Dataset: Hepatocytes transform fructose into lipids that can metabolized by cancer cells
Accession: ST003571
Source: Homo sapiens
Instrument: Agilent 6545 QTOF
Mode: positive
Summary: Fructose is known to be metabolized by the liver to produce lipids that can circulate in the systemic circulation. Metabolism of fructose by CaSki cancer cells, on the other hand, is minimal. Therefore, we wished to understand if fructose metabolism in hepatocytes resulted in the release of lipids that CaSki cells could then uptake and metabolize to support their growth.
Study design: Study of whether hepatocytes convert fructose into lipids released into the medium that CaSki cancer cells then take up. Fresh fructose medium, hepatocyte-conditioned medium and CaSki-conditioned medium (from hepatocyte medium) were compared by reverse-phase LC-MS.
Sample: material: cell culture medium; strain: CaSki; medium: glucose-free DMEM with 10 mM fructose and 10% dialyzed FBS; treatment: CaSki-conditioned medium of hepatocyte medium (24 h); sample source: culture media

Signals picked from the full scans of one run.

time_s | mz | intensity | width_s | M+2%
80 | 164.1 | 5.9e2 | 5 | -
80 | 198.1 | 5.8e2 | 3 | -
81 | 203.1 | 2.6e4 | 2 | 4
81 | 202.2 | 5.8e3 | 3 | -
81 | 192.2 | 5.3e3 | 3 | 21
81 | 191.1 | 2.2e3 | 2 | -
81 | 153.1 | 2.2e3 | 5 | -
81 | 154.1 | 2.1e3 | 4 | -
81 | 169.1 | 2.0e3 | 4 | -
81 | 204.1 | 1.6e3 | 2 | 29
81 | 167.1 | 1.6e3 | 5 | -
81 | 179.1 | 1.2e3 | 5 | -
81 | 165.1 | 1.2e3 | 6 | -
81 | 151.1 | 8.0e2 | 9 | -
81 | 174.1 | 7.0e2 | 6 | -
81 | 344.2 | 7.0e2 | 2 | -
81 | 353.1 | 6.1e2 | 4 | -
81 | 220.1 | 6.0e2 | 4 | -
81 | 188.1 | 5.9e2 | 5 | -
81 | 166.1 | 1.1e4 | 5 | 6
81 | 349.2 | 2.8e3 | 2 | -
81 | 154.1 | 2.3e3 | 3 | -
81 | 174.1 | 1.7e3 | 4 | -
81 | 185.1 | 1.6e3 | 4 | -
81 | 183.1 | 1.2e3 | 4 | -
81 | 155.1 | 1.1e3 | 5 | -
81 | 199.1 | 6.6e2 | 7 | -
81 | 242.1 | 6.4e2 | 3 | -
81 | 212.1 | 5.8e2 | 4 | -
82 | 180.1 | 2.9e3 | 6 | -
82 | 191.1 | 2.5e3 | 2 | -
82 | 393.2 | 2.3e3 | 2 | -
82 | 275.1 | 2.3e3 | 4 | -
82 | 151.1 | 1.3e3 | 5 | -
82 | 608.4 | 1.1e3 | 7 | -
82 | 181.2 | 8.3e2 | 2 | -
82 | 181.1 | 8.1e2 | 6 | -
82 | 433.3 | 6.0e2 | 2 | -
82 | 446.3 | 6.0e2 | 3 | -
82 | 327.2 | 2.2e3 | 3 | -
82 | 319.1 | 1.9e3 | 5 | -
82 | 175.1 | 1.8e3 | 5 | -
82 | 152.1 | 1.5e3 | 6 | -
82 | 363.1 | 1.1e3 | 5 | -
82 | 153.1 | 9.3e2 | 5 | -
82 | 521.3 | 9.1e2 | 8 | -
82 | 407.2 | 6.3e2 | 5 | -
82 | 652.4 | 6.1e2 | 6 | -
83 | 280.1 | 1.5e4 | 2 | -
83 | 221.0 | 2.8e3 | 2 | 12
83 | 231.1 | 2.6e3 | 6 | -
83 | 214.1 | 1.6e3 | 3 | -
83 | 297.1 | 1.5e3 | 2 | -
83 | 197.2 | 9.4e2 | 4 | -
83 | 197.1 | 8.9e2 | 4 | -
83 | 341.1 | 6.7e2 | 4 | -
83 | 210.2 | 6.3e2 | 4 | -
83 | 154.1 | 1.8e3 | 3 | -
83 | 219.1 | 1.6e3 | 2 | -
83 | 155.2 | 1.4e3 | 6 | -
83 | 253.1 | 1.3e3 | 4 | -
83 | 197.1 | 1.1e3 | 2 | -
83 | 300.2 | 7.4e2 | 4 | -
83 | 221.1 | 6.5e2 | 3 | -
83 | 423.2 | 6.5e2 | 5 | -
83 | 425.2 | 6.3e2 | 5 | -
83 | 613.3 | 6.0e2 | 5 | -
84 | 305.2 | 8.0e3 | 3 | -
84 | 164.0 | 1.9e3 | 4 | -
84 | 525.3 | 1.9e3 | 5 | -
84 | 564.4 | 1.3e3 | 8 | -
84 | 226.0 | 1.2e3 | 4 | -
84 | 569.3 | 1.0e3 | 4 | -
84 | 433.3 | 8.9e2 | 5 | -
84 | 217.0 | 8.3e2 | 7 | -
84 | 195.2 | 8.2e2 | 7 | -
84 | 162.1 | 5.0e3 | 3 | -
84 | 520.3 | 2.4e3 | 7 | -
84 | 219.1 | 1.0e3 | 4 | -
84 | 175.0 | 1.0e3 | 4 | -
84 | 200.0 | 9.5e2 | 4 | -
84 | 194.2 | 7.0e2 | 5 | -
85 | 437.2 | 5.3e3 | 4 | -
85 | 481.3 | 3.2e3 | 5 | -
85 | 476.3 | 3.1e3 | 8 | -
85 | 227.0 | 2.8e3 | 3 | -
85 | 312.0 | 2.1e3 | 3 | -
85 | 150.1 | 8.2e2 | 4 | -
85 | 298.0 | 7.0e2 | 2 | -
85 | 165.1 | 6.9e2 | 7 | -
85 | 176.1 | 1.2e4 | 4 | -
85 | 393.2 | 8.0e3 | 4 | 4
85 | 210.1 | 4.9e3 | 4 | -
85 | 344.2 | 4.6e3 | 5 | 15
85 | 235.2 | 1.1e3 | 3 | -
85 | 379.2 | 1.0e3 | 5 | -
85 | 183.1 | 9.2e2 | 4 | -
85 | 467.2 | 5.9e2 | 3 | -
86 | 349.2 | 1.0e4 | 5 | -
86 | 432.3 | 4.1e3 | 7 | -
86 | 167.1 | 2.1e3 | 8 | -
86 | 274.1 | 1.5e3 | 6 | -
86 | 384.8 | 1.1e3 | 5 | -
86 | 415.3 | 1.0e3 | 8 | -
86 | 418.3 | 7.4e2 | 6 | -
86 | 220.1 | 7.2e2 | 7 | -
86 | 397.1 | 6.0e2 | 3 | -
86 | 305.2 | 1.8e4 | 3 | -
86 | 388.3 | 5.7e3 | 7 | -
86 | 327.2 | 5.1e3 | 5 | 10
86 | 371.2 | 1.9e3 | 7 | -
86 | 203.1 | 1.6e3 | 3 | -
86 | 335.2 | 1.1e3 | 4 | -
86 | 271.0 | 1.1e3 | 4 | -
86 | 356.1 | 8.8e2 | 3 | -
86 | 291.1 | 8.4e2 | 5 | -
86 | 453.2 | 7.7e2 | 4 | -
86 | 230.1 | 7.6e2 | 6 | -
87 | 261.1 | 1.7e4 | 3 | 10
87 | 316.2 | 1.2e4 | 3 | 5
87 | 283.2 | 8.8e3 | 2 | -
87 | 300.2 | 1.8e3 | 4 | -
87 | 365.2 | 1.7e3 | 4 | -
87 | 409.2 | 1.4e3 | 3 | -
87 | 177.1 | 9.9e2 | 3 | -
87 | 216.1 | 9.3e2 | 4 | -
87 | 152.1 | 3.3e4 | 3 | -
87 | 170.1 | 1.7e4 | 3 | 3
87 | 217.1 | 1.4e4 | 3 | -
87 | 239.1 | 4.8e3 | 3 | -
87 | 173.1 | 1.9e3 | 3 | -
87 | 321.1 | 1.7e3 | 4 | -
87 | 277.1 | 1.7e3 | 4 | -
87 | 190.1 | 1.6e3 | 3 | -
87 | 315.0 | 6.4e2 | 3 | -
87 | 402.3 | 6.0e2 | 9 | -
88 | 195.1 | 1.9e3 | 3 | -
88 | 245.1 | 1.4e3 | 3 | -
88 | 289.1 | 6.8e2 | 5 | -
88 | 358.2 | 6.4e2 | 7 | -
89 | 150.1 | 1.1e3 | 7 | -
89 | 297.2 | 6.9e2 | 6 | -
92 | 462.8 | 6.3e2 | 10 | -
92 | 599.4 | 9.7e3 | 3 | 9
92 | 513.4 | 1.0e3 | 4 | -
92 | 236.2 | 7.3e2 | 6 | -
93 | 527.4 | 8.3e2 | 5 | -
93 | 442.3 | 1.9e3 | 4 | -
93 | 882.6 | 1.7e3 | 4 | -
93 | 294.2 | 6.7e2 | 8 | -
93 | 229.2 | 6.1e2 | 6 | -
94 | 441.8 | 3.0e3 | 5 | -
94 | 165.1 | 1.3e3 | 8 | -
94 | 526.4 | 3.7e3 | 4 | -
94 | 526.9 | 2.4e3 | 4 | -
94 | 405.1 | 1.7e3 | 5 | -
94 | 440.9 | 9.7e2 | 18 | -
94 | 166.1 | 9.3e2 | 7 | -
94 | 351.6 | 8.4e2 | 3 | -
94 | 351.2 | 7.3e2 | 6 | -
95 | 192.2 | 6.5e2 | 6 | -
95 | 156.1 | 2.8e3 | 6 | -
95 | 238.1 | 1.1e3 | 4 | -
95 | 206.2 | 8.3e2 | 8 | -
96 | 430.2 | 2.6e3 | 8 | -
96 | 309.1 | 1.3e3 | 5 | -
96 | 389.1 | 1.1e3 | 6 | -
97 | 160.0 | 4.3e3 | 5 | -
97 | 215.1 | 1.1e3 | 6 | -
97 | 184.2 | 5.9e2 | 16 | -
98 | 367.1 | 4.5e4 | 5 | 5
98 | 335.1 | 5.9e3 | 5 | -
98 | 220.0 | 9.3e2 | 4 | -
98 | 208.1 | 7.7e2 | 7 | -
98 | 273.2 | 1.2e3 | 8 | -
98 | 217.1 | 1.0e3 | 5 | -
98 | 159.1 | 7.8e2 | 6 | -
98 | 454.2 | 6.0e2 | 6 | -
99 | 257.1 | 1.0e3 | 6 | -
99 | 242.9 | 9.2e2 | 21 | -
99 | 792.8 | 7.3e2 | 24 | -
100 | 296.2 | 1.2e3 | 5 | -
100 | 181.2 | 6.0e2 | 9 | -
101 | 192.1 | 5.5e3 | 8 | -
102 | 220.1 | 9.3e2 | 3 | -
102 | 278.2 | 7.6e2 | 8 | -
103 | 331.2 | 2.0e3 | 5 | -
104 | 309.2 | 2.0e3 | 5 | -
104 | 334.3 | 6.4e2 | 10 | -
104 | 226.2 | 2.9e3 | 3 | -
105 | 198.2 | 7.6e2 | 8 | -
105 | 266.2 | 1.3e3 | 6 | -
106 | 184.2 | 9.0e2 | 5 | -
106 | 225.1 | 7.5e2 | 4 | -
108 | 367.3 | 1.7e3 | 7 | -
108 | 278.2 | 1.6e3 | 7 | -
108 | 171.1 | 1.3e3 | 5 | -
109 | 384.3 | 2.2e3 | 6 | -
109 | 451.2 | 1.2e3 | 8 | -
109 | 583.9 | 9.8e2 | 8 | -
110 | 583.4 | 1.4e3 | 8 | -
114 | 200.2 | 1.8e3 | 3 | -
114 | 228.2 | 1.1e3 | 8 | -
114 | 713.4 | 9.0e2 | 5 | -
115 | 474.3 | 3.8e4 | 1 | -
115 | 446.2 | 7.3e2 | 2 | -
115 | 442.3 | 2.8e3 | 6 | -
115 | 368.3 | 7.6e2 | 12 | -
116 | 460.3 | 3.8e3 | 2 | -
116 | 425.3 | 6.7e2 | 6 | -
116 | 246.2 | 6.3e2 | 4 | -
117 | 505.3 | 7.2e2 | 7 | -
117 | 518.3 | 6.2e2 | 7 | -
117 | 431.2 | 2.4e4 | 8 | 4
118 | 409.2 | 1.5e4 | 7 | 3
118 | 369.2 | 7.9e3 | 7 | -
118 | 249.1 | 3.0e3 | 7 | -
118 | 811.3 | 7.6e2 | 7 | -
118 | 508.2 | 7.5e2 | 6 | -
118 | 387.2 | 6.9e5 | 7 | 3
118 | 404.2 | 1.1e5 | 7 | 3
118 | 474.3 | 9.2e4 | 7 | 4
118 | 267.1 | 7.0e4 | 7 | -
118 | 488.3 | 1.4e4 | 8 | 7
118 | 425.1 | 1.1e4 | 7 | 11
118 | 790.4 | 9.6e3 | 5 | 13
118 | 503.3 | 2.0e3 | 6 | -
118 | 461.3 | 1.4e3 | 8 | -
119 | 281.1 | 1.0e4 | 7 | -
119 | 795.3 | 1.8e3 | 5 | -
119 | 263.1 | 1.7e3 | 6 | -
120 | 265.1 | 1.5e3 | 7 | -
120 | 269.1 | 1.2e3 | 7 | -
120 | 203.1 | 6.1e2 | 6 | -
120 | 446.3 | 1.4e3 | 7 | -
121 | 159.1 | 6.4e2 | 7 | -
122 | 245.2 | 6.2e2 | 4 | -
123 | 500.4 | 1.8e3 | 7 | -
123 | 426.3 | 1.3e3 | 6 | -
124 | 309.1 | 6.1e2 | 7 | -
128 | 274.3 | 1.4e3 | 7 | -
134 | 172.2 | 3.5e3 | 5 | -
135 | 244.3 | 1.3e3 | 7 | -
135 | 558.4 | 1.4e3 | 8 | -
136 | 484.3 | 1.0e3 | 7 | -
136 | 158.2 | 6.2e2 | 6 | -
137 | 240.2 | 1.5e3 | 5 | -
138 | 343.3 | 3.0e3 | 5 | -
139 | 159.0 | 3.7e3 | 328 | -
139 | 748.8 | 1.3e3 | 51 | -
141 | 272.3 | 7.8e2 | 5 | -
143 | 226.3 | 2.2e3 | 7 | -
145 | 267.1 | 1.4e3 | 7 | -
146 | 409.2 | 8.2e2 | 10 | -
146 | 321.3 | 7.4e2 | 9 | -
146 | 616.5 | 8.8e2 | 11 | -
147 | 388.2 | 1.0e3 | 7 | -
147 | 313.2 | 8.2e2 | 6 | -
147 | 474.3 | 3.2e3 | 8 | -
147 | 489.3 | 7.2e2 | 6 | -
148 | 352.9 | 3.1e3 | 201 | -
148 | 320.3 | 2.8e3 | 9 | -
148 | 379.2 | 7.6e2 | 7 | -
148 | 431.2 | 6.7e2 | 7 | -
148 | 542.4 | 6.0e2 | 7 | -
149 | 387.2 | 5.0e3 | 7 | -
149 | 488.3 | 2.2e3 | 7 | -
149 | 237.1 | 2.0e3 | 7 | -
149 | 456.3 | 7.4e2 | 7 | -
151 | 297.2 | 7.0e2 | 17 | -
154 | 186.2 | 6.7e2 | 5 | -
154 | 1298.7 | 6.3e2 | 150 | -
154 | 251.2 | 6.2e2 | 4 | -
155 | 304.3 | 1.1e3 | 8 | -
156 | 487.4 | 6.4e2 | 11 | -
157 | 177.0 | 8.7e3 | 386 | -
157 | 295.2 | 6.5e2 | 9 | -
158 | 231.2 | 1.3e3 | 5 | -
159 | 1276.7 | 6.2e2 | 139 | -
161 | 230.2 | 1.1e3 | 8 | -
161 | 1100.8 | 8.7e2 | 155 | -
162 | 674.5 | 5.9e2 | 11 | -
162 | 902.8 | 6.4e2 | 122 | -
163 | 282.3 | 6.3e2 | 15 | -
164 | 288.3 | 1.9e3 | 7 | -
165 | 470.3 | 9.3e2 | 8 | -
167 | 369.2 | 1.7e3 | 8 | -
168 | 456.3 | 1.4e3 | 7 | -
169 | 280.2 | 5.9e3 | 7 | -
169 | 219.2 | 5.3e3 | 6 | -
170 | 327.1 | 1.5e3 | 7 | -
171 | 748.8 | 1.4e3 | 52 | -
171 | 726.8 | 1.3e3 | 191 | -
172 | 924.8 | 9.7e2 | 195 | -
173 | 528.9 | 9.4e2 | 130 | -
175 | 550.9 | 1.8e3 | 217 | -
175 | 295.2 | 6.2e2 | 9 | -
176 | 449.1 | 7.8e2 | 9 | -
177 | 199.0 | 4.5e3 | 539 | -
177 | 592.3 | 6.4e2 | 8 | -
180 | 501.4 | 1.1e3 | 13 | -
181 | 487.4 | 6.8e2 | 14 | -
183 | 515.4 | 6.6e2 | 12 | -
185 | 245.2 | 1.2e3 | 6 | -
187 | 264.2 | 1.3e3 | 6 | -
187 | 219.2 | 7.1e2 | 6 | -
187 | 334.2 | 6.2e2 | 7 | -
187 | 486.3 | 6.1e2 | 7 | -
189 | 371.3 | 1.3e3 | 4 | -
191 | 331.2 | 8.1e2 | 7 | -
192 | 371.3 | 9.6e2 | 3 | -
194 | 946.8 | 8.9e2 | 264 | -
200 | 286.3 | 1.1e3 | 9 | -
200 | 1122.7 | 8.4e2 | 193 | -
201 | 804.5 | 5.9e2 | 22 | -
203 | 284.3 | 6.0e2 | 9 | -
206 | 748.8 | 1.4e3 | 14 | -
214 | 704.5 | 6.1e2 | 10 | -
216 | 660.5 | 9.4e2 | 8 | -
217 | 314.3 | 2.1e3 | 9 | -
218 | 748.8 | 1.2e3 | 33 | -
219 | 515.4 | 1.1e3 | 17 | -
220 | 268.3 | 1.3e3 | 10 | -
220 | 286.3 | 9.4e2 | 8 | -
220 | 501.4 | 8.9e2 | 18 | -
223 | 616.5 | 1.1e3 | 10 | -
226 | 572.4 | 1.5e3 | 10 | -
226 | 374.9 | 2.0e3 | 282 | -
228 | 362.3 | 5.9e2 | 12 | -
229 | 528.4 | 2.0e3 | 8 | -
231 | 529.4 | 7.1e2 | 19 | -
233 | 484.4 | 2.7e3 | 8 | -
237 | 655.3 | 7.2e2 | 10 | -
239 | 440.4 | 2.8e3 | 9 | -
243 | 379.3 | 1.0e3 | 7 | -
244 | 396.3 | 2.5e3 | 7 | -
246 | 371.2 | 1.3e3 | 7 | -
246 | 1144.7 | 5.8e2 | 135 | -
246 | 352.3 | 9.3e2 | 8 | -
248 | 335.3 | 1.5e3 | 8 | -
254 | 291.3 | 1.0e3 | 8 | -
257 | 232.2 | 7.8e2 | 5 | -
263 | 369.1 | 9.3e2 | 8 | -
266 | 529.4 | 6.9e2 | 11 | -
266 | 515.4 | 6.3e2 | 17 | -
267 | 572.9 | 1.8e3 | 502 | -
269 | 330.3 | 7.7e2 | 11 | -
269 | 372.3 | 9.4e2 | 8 | -
270 | 496.3 | 1.1e3 | 9 | -
272 | 644.5 | 6.3e2 | 9 | -
273 | 792.8 | 5.9e2 | 84 | -
274 | 678.5 | 7.0e2 | 13 | -
278 | 489.2 | 8.7e3 | 9 | -
278 | 249.1 | 1.2e3 | 9 | -
279 | 576.3 | 1.2e4 | 9 | 7
279 | 506.3 | 2.3e3 | 10 | -
279 | 369.2 | 1.1e3 | 9 | -
279 | 590.3 | 2.7e3 | 9 | -
280 | 600.5 | 8.6e2 | 16 | -
280 | 634.5 | 8.4e2 | 11 | -
281 | 655.3 | 7.7e2 | 10 | -
282 | 556.4 | 9.7e2 | 15 | -
285 | 590.4 | 8.3e2 | 12 | -
288 | 283.3 | 8.8e2 | 13 | -
289 | 512.4 | 1.1e3 | 15 | -
291 | 283.3 | 9.4e2 | 2 | -
292 | 546.4 | 8.1e2 | 10 | -
293 | 748.8 | 8.7e2 | 3 | -
294 | 496.3 | 6.4e3 | 8 | -
294 | 283.3 | 1.1e3 | 4 | -
298 | 468.4 | 1.3e3 | 15 | -
299 | 502.4 | 6.4e2 | 8 | -
300 | 283.3 | 1.3e3 | 18 | -
304 | 424.4 | 8.9e2 | 16 | -
306 | 770.8 | 1.0e3 | 529 | -
307 | 748.8 | 1.1e3 | 26 | -
312 | 312.3 | 7.2e2 | 6 | -
313 | 282.3 | 5.5e3 | 36 | -
317 | 792.8 | 6.8e2 | 37 | -
317 | 281.2 | 1.5e3 | 10 | -
318 | 321.2 | 1.3e3 | 10 | -
321 | 658.5 | 5.8e2 | 22 | -
323 | 293.3 | 7.1e2 | 9 | -
326 | 748.8 | 9.9e2 | 8 | -
327 | 792.8 | 5.9e2 | 8 | -
328 | 570.5 | 9.3e2 | 21 | -
330 | 748.8 | 1.0e3 | 6 | -
330 | 614.5 | 8.5e2 | 22 | -
335 | 283.3 | 1.2e3 | 22 | -
335 | 328.4 | 7.6e2 | 12 | -
337 | 526.4 | 1.1e3 | 27 | -
341 | 283.3 | 1.2e3 | 8 | -
345 | 314.2 | 1.5e3 | 6 | -
348 | 792.8 | 7.9e2 | 41 | -
349 | 482.4 | 1.0e3 | 27 | -
349 | 438.4 | 8.7e2 | 25 | -
349 | 321.2 | 1.1e3 | 7 | -
350 | 281.2 | 7.5e2 | 8 | -
356 | 356.4 | 1.4e3 | 13 | -
363 | 328.4 | 7.3e2 | 13 | -
